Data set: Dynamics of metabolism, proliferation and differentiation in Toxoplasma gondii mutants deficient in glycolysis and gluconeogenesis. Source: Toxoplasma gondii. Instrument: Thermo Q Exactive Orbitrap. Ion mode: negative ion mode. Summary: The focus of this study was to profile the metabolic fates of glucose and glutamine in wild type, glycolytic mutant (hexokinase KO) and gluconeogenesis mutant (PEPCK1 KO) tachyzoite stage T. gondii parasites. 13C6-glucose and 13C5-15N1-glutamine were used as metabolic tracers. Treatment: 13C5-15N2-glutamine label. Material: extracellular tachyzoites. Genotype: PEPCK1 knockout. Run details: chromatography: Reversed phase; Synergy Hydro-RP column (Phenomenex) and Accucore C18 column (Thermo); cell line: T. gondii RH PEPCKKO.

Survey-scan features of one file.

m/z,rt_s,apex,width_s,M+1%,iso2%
127.039,1078,5.5e5,15,-,-
256.955,1082,5.6e5,40,-,-
206.972,1084,1.1e6,39,-,-
207.836,1087,3.9e5,64,-,-
226.918,1090,5.7e5,57,-,-
264.872,1090,4.6e5,52,-,-
248.900,1092,4.6e5,63,-,-
196.884,1094,9.4e5,53,-,-
127.039,1095,4.6e5,63,-,-
164.947,1096,6.6e5,51,-,-
186.929,1099,5.1e5,62,-,-
216.909,1099,4.5e5,43,-,-
197.807,1104,1.0e6,20,-,-
195.810,1104,8.0e5,20,-,-
199.804,1104,4.7e5,11,-,-
126.880,1120,3.8e5,21,-,-
103.039,1142,3.9e5,29,-,-
